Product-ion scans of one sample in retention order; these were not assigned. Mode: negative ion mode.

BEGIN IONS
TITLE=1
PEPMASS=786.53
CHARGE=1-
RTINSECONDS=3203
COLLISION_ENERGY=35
279.32 2
283.32 7
415.27 3
417.40 5
418.38 3
419.39 12
420.31 3
437.52 2
699.44 100
700.52 52
END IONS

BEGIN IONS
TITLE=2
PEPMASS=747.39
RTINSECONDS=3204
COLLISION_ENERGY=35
660.31 3
687.67 100
688.44 3
701.08 6
702.10 4
709.37 5
717.51 2
732.76 2
END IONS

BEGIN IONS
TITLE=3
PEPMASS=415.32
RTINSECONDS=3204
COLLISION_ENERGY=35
152.80 8
263.25 8
275.16 30
279.33 100
283.21 10
309.24 13
311.35 62
324.29 15
369.22 11
378.16 11
379.27 13
380.13 12
384.30 10
397.31 25
END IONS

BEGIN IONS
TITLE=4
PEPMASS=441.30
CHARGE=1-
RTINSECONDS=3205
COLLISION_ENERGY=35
241.20 5
271.37 2
377.39 21
395.34 100
405.37 11
406.21 15
413.39 5
423.25 3
END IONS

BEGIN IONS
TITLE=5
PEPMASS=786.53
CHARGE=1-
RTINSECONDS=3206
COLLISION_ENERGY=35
279.34 3
281.32 5
283.31 6
415.26 3
417.28 8
419.17 13
420.37 6
437.30 2
438.27 3
699.41 100
700.44 64
END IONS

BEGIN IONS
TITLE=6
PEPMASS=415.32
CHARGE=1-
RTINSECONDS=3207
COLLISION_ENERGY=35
167.10 11
275.25 42
279.31 100
283.25 14
309.21 20
311.34 74
324.42 11
369.15 14
378.07 15
379.12 15
380.24 13
384.37 12
396.73 11
397.52 21
END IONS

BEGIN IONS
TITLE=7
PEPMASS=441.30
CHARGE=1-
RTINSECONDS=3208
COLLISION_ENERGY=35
241.20 3
259.17 4
296.11 2
345.22 2
377.42 9
383.33 2
395.37 100
397.38 4
404.23 4
406.13 19
422.99 2
END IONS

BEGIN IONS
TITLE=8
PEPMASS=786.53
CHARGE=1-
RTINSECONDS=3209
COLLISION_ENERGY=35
281.33 4
283.39 5
415.46 3
417.26 9
418.44 3
419.33 12
420.38 5
435.50 2
437.25 6
699.43 100
700.49 58
END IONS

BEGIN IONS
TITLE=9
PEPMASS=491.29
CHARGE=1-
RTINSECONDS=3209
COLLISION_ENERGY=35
171.16 6
211.15 4
293.25 46
294.36 31
311.27 20
312.37 18
329.30 100
330.28 51
353.31 5
391.28 10
454.16 11
456.22 15
473.47 17
474.34 20
END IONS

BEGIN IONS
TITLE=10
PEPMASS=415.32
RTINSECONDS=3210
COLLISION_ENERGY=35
153.01 11
167.18 13
275.22 44
279.29 100
283.28 20
309.29 24
311.37 65
324.28 12
369.50 12
378.29 11
379.43 29
380.10 18
384.36 13
397.21 35
END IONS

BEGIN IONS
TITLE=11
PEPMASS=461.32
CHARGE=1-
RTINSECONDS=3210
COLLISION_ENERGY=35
415.43 100
426.18 6
443.31 8
END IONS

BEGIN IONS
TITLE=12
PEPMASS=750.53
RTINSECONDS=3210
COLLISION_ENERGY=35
270.56 3
359.38 2
598.40 3
610.02 5
677.07 3
690.43 100
703.96 5
706.71 3
732.80 4
END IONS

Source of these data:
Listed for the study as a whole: food metagenome, blank sample
Acquired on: LTQ-FT (Thermo Fisher Scientific)
Sample: food: Bread; organism: food metagenome
Title: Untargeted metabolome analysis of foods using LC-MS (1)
